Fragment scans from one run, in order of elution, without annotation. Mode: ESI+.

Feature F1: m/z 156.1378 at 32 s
strong (>30%): 156.136
medium (5-30%): 83.047 106.990 112.977 113.036 113.963 115.083 131.969 133.964 144.999 152.054

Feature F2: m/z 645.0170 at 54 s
strong (>30%): 384.017 428.442 623.055 645.009
medium (5-30%): 109.142 150.053 254.932 255.831 290.928 323.184 358.230 367.087 406.012 410.975 413.023 420.134 421.479 451.964 460.736 482.023 505.356 548.005 550.127 559.969 572.574 573.968 584.389

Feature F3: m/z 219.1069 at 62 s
strong (>30%): 90.055 161.102 217.104 219.110
medium (5-30%): 113.960 143.043 177.932 194.946 200.080 214.952

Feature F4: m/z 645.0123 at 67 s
strong (>30%): 645.010
medium (5-30%): 179.019 259.108 384.275 397.832 423.248 426.056 466.864 476.911 487.015 513.477 539.823 577.514 582.503 582.933 600.608 603.013 607.901

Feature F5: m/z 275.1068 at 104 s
strong (>30%): 275.109
medium (5-30%): 155.131 170.984 172.082 174.106 175.092 201.096 220.998 231.081 232.918 239.939 251.040 252.953 264.037 273.086

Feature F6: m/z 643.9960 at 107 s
strong (>30%): 515.076 515.965 567.541 580.901 597.118 602.029 627.189 640.824 641.001
medium (5-30%): 312.840 327.007 344.983 367.014 376.391 393.898 400.106 429.881 441.535 485.115 515.216 577.819 577.959 581.999 641.941 642.237

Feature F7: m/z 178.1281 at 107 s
strong (>30%): 92.057 119.046 130.998 147.077
medium (5-30%): 91.050

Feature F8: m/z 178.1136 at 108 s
strong (>30%): 84.959 91.053 119.044 122.013 142.964

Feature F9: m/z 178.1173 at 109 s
strong (>30%): 84.957 119.050 121.032 128.949 157.061
medium (5-30%): 120.048 151.995

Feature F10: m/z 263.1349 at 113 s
strong (>30%): 261.129
medium (5-30%): 263.135

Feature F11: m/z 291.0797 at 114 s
strong (>30%): 289.090 291.081
medium (5-30%): 98.971 107.050 115.004 144.091 145.020 160.991 176.918 205.004 233.083 251.080 274.078 275.101
weak (<5%): 178.123 221.067

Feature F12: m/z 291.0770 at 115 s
strong (>30%): 289.087 291.081
medium (5-30%): 122.077 163.029 164.039 188.997 190.086 195.050 195.178 200.095 211.098 232.085 251.074 270.077 270.993 273.120 273.974 289.199
weak (<5%): 125.995 159.033 182.076 231.083 247.043 258.105 260.985 265.102 269.186 289.162

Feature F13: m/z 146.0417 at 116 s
strong (>30%): 146.041
medium (5-30%): 103.977 113.036 118.062 120.026 121.987 126.041 133.031 135.051 142.043

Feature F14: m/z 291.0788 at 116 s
strong (>30%): 289.091
medium (5-30%): 95.048 107.056 145.066 153.088 162.172 184.097 218.081 221.087 227.053 227.097 231.080 233.093 241.009 245.102 247.109 251.077 265.094 266.919 267.118 267.968 280.747
weak (<5%): 145.012 248.970 269.851 271.107

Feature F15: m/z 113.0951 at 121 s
strong (>30%): 113.095
medium (5-30%): 90.948 95.085

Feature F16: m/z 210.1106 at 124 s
strong (>30%): 210.113
medium (5-30%): 103.072 122.060 191.070 200.093
weak (<5%): 194.098

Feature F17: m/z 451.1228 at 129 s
strong (>30%): 451.122
medium (5-30%): 128.070 151.073 159.004 191.078 195.080 206.078 209.091 240.096 266.982 288.084 305.996 331.168 332.181 333.169 347.187 371.163 378.210 409.138 411.292 432.200 437.141 449.019 449.232
weak (<5%): 126.091 269.035 288.908 371.233

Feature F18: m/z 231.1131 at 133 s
strong (>30%): 158.095 214.084
medium (5-30%): 130.066 143.074 146.061 154.065 156.085 157.087 160.070 167.026 168.077 170.096 172.077 185.110 188.074 197.075 215.024 215.086 221.962
weak (<5%): 160.093 169.019 169.093

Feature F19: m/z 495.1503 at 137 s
strong (>30%): 495.147
medium (5-30%): 211.822 375.196 435.169
weak (<5%): 125.033 131.009 142.940 204.046 221.061 256.902 281.045 292.033 318.117 320.054 344.150 353.201 369.099 376.206 384.156 394.048 396.085 401.806 416.287 427.465 440.109 475.881 492.260 493.199

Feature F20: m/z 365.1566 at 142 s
strong (>30%): 363.162
medium (5-30%): 305.156 365.157

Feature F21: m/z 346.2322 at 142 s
strong (>30%): 89.059 133.085 327.200
medium (5-30%): 177.111 328.204 344.228
weak (<5%): 221.137 329.205

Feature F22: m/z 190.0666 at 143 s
strong (>30%): 190.067
medium (5-30%): 139.053 148.058 161.065 163.028
weak (<5%): 91.022 100.991 103.036 118.038 120.026 126.041 127.049 130.022 132.043 133.015 140.872 145.014 152.053 155.883 166.027 167.053 168.006 168.051 169.000 177.043 181.041 182.041 188.112

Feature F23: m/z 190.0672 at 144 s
strong (>30%): 190.066
medium (5-30%): 126.044 139.052 148.054 161.063 167.976
weak (<5%): 92.089 103.041 107.056 143.939 143.978 146.042 155.082 165.977 173.061 181.038

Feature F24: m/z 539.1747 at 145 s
strong (>30%): 539.176
medium (5-30%): 193.037 247.036 419.226 437.247
weak (<5%): 117.089 151.032 245.991 254.073 263.031 265.936 285.132 287.145 300.103 330.121 337.180 376.930 381.001 387.080 397.910 401.225 420.233 421.234 429.210 439.262 444.987 536.161 537.227

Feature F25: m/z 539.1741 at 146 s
strong (>30%): 539.176
medium (5-30%): 239.093 419.226
weak (<5%): 113.060 167.114 177.113 222.078 226.115 230.115 239.141 241.098 291.081 297.082 340.151 341.143 355.138 357.083 373.179 439.233 459.202 480.926 489.708 497.155 502.980 522.819 536.266 537.147 537.193

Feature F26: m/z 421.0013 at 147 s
strong (>30%): 418.996 421.000
medium (5-30%): 128.073 155.070 164.020 189.003 190.114 194.965 201.001 216.070 217.044 221.019 222.035 238.981 241.053 254.026 303.140 306.987 313.002 313.125 316.032 337.057 363.167 385.036 393.096 398.232 406.061 415.035

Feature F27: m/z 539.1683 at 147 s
strong (>30%): 539.174
medium (5-30%): 140.069 213.041 283.017 419.229 537.244
weak (<5%): 133.087 158.143 198.080 205.137 238.954 245.001 253.100 280.927 285.922 314.944 330.928 342.066 397.164 434.140 437.229 441.817 447.096 516.739 526.136 527.527 536.242 537.143

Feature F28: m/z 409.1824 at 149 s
strong (>30%): 407.188 409.182
weak (<5%): 277.088

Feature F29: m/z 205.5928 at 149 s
strong (>30%): 161.064 183.079
medium (5-30%): 89.059 124.987 126.043 135.050 145.015 148.055 163.029 177.035 181.040 189.043 196.068 203.065
weak (<5%): 93.057 184.081

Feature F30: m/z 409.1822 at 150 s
strong (>30%): 407.188 409.184
medium (5-30%): 349.182

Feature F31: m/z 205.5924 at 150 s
strong (>30%): 161.063 163.027 183.078
medium (5-30%): 126.043 127.048 139.051 148.040 161.012 161.033 174.072 181.037 189.042

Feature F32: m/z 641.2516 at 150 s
strong (>30%): 371.227
medium (5-30%): 89.059 133.085 156.011 177.110 271.031 372.230

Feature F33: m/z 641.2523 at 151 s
strong (>30%): 371.227
medium (5-30%): 89.060 133.086 156.011 177.111 271.031 283.174 372.230
weak (<5%): 221.139

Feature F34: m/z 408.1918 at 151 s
strong (>30%): 349.182 408.192
medium (5-30%): 350.186

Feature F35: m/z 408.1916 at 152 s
strong (>30%): 349.183 408.192
medium (5-30%): 350.187

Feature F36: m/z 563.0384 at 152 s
strong (>30%): 293.013 481.262
medium (5-30%): 294.018 295.006 311.023 482.253

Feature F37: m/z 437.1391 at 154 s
strong (>30%): 437.136
medium (5-30%): 81.033 160.080 168.089 171.097 203.062 218.997 247.095 251.057 257.086 291.129 303.138 335.104 344.999 355.660 374.008 382.137 389.175 390.860 392.091 394.031 415.831 420.195 423.077 434.198 435.211
weak (<5%): 226.042 254.921

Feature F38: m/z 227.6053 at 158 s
strong (>30%): 139.052 163.028 183.078 205.090 207.053
medium (5-30%): 117.039 124.987 126.042 133.043 145.016 146.060 147.049 148.054 152.059 161.062 164.034 165.023 166.076 171.042 173.072 174.073 181.037 183.050 186.945 189.043 196.086 208.059 225.064

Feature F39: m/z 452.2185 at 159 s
strong (>30%): 393.208 452.219
medium (5-30%): 394.211

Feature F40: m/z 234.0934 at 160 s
strong (>30%): 234.094
medium (5-30%): 81.071 113.035 155.050 161.065 167.077 168.053 181.046 183.079 205.087 207.052
weak (<5%): 89.061 99.991 105.068 109.052 126.043 133.015 135.046 138.033 141.049 152.064 177.035 203.104 205.033 210.951 212.951 229.035 231.055

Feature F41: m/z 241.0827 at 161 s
strong (>30%): 241.083
medium (5-30%): 89.060 113.036 113.134 133.029 135.045 146.043 159.046 159.111 167.042 168.055 177.045 190.066 200.061 203.073 206.083 210.903 212.077 229.094
weak (<5%): 179.018 234.917

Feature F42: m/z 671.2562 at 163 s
strong (>30%): 671.255
medium (5-30%): 161.998 186.138 216.050 228.763 236.084 239.094 296.111 383.155 386.097 420.151 425.182 450.519 451.702 453.442 459.015 482.914 483.035 498.168 499.529 518.298 542.182 549.293 551.303 569.312 570.300 571.317 652.234

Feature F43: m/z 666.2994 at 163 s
strong (>30%): 569.314
medium (5-30%): 260.106 284.982 366.183 540.597 551.305 570.316 573.336 581.460 649.285
weak (<5%): 151.075 161.013 161.134 277.094 299.017 369.163 385.144 601.165 647.229

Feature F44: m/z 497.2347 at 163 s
strong (>30%): 497.235
medium (5-30%): 495.241
weak (<5%): 321.117 479.171

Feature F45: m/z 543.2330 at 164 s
strong (>30%): 497.228 498.230
medium (5-30%): 98.996 163.025 207.055 225.064 233.067 251.077 277.090 303.109 321.114 365.151 453.205 481.259 541.284
weak (<5%): 189.039 278.093 347.137 409.175 497.153 543.237

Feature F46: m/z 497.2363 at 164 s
strong (>30%): 495.241
medium (5-30%): 437.236 497.238

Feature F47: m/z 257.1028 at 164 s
strong (>30%): 146.040 147.038 161.064 182.059 183.079 257.105
medium (5-30%): 89.059 120.961 128.976 129.028 138.032 139.032 152.059 155.046 160.034 168.054 181.061 197.158 205.013 205.096 218.093 225.092 227.082 230.988 234.088 241.008 249.041 251.084

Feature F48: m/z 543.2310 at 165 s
strong (>30%): 497.224
medium (5-30%): 126.096 189.049 217.082 251.076 252.082 277.099 279.112 453.201 454.208 492.154 498.229 541.286
weak (<5%): 206.050 207.052 233.069 303.113 348.150 351.073 365.151 409.176 522.169

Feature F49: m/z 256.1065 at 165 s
strong (>30%): 256.106
medium (5-30%): 92.109 139.053 146.039 148.057 155.043 159.049 160.037 161.065 163.027 174.074 183.078 203.079 205.095 207.057 214.076 225.094 227.108 233.066 235.090 239.147 251.079
weak (<5%): 147.038 177.057 183.016 196.087 234.067 241.132

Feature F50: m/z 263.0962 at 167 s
strong (>30%): 263.097
medium (5-30%): 133.044 146.040 154.023 159.048 161.062 168.052 174.071 183.052 183.080 187.075 190.070 192.029 203.070 210.776 224.016 225.059 225.088 234.098 240.117
weak (<5%): 131.082 140.025 163.007 167.056 181.032 221.060 250.050 257.066

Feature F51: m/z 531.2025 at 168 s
strong (>30%): 528.296 531.206
medium (5-30%): 86.098 87.047 128.062 174.136 177.111 187.066 221.103 288.019 294.017 308.067 322.082 367.919 374.100 388.114 470.166 473.198 474.210 475.183 499.279 517.216 517.283 522.119 527.222 527.286 528.211 529.318

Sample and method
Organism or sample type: Homo sapiens
MS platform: maXis impact HD
Material: stool (fecal swab)
Extract: 90% ethanol-water
Method: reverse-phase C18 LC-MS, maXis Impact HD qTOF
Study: American Gut Phase 1 - Metabolomics
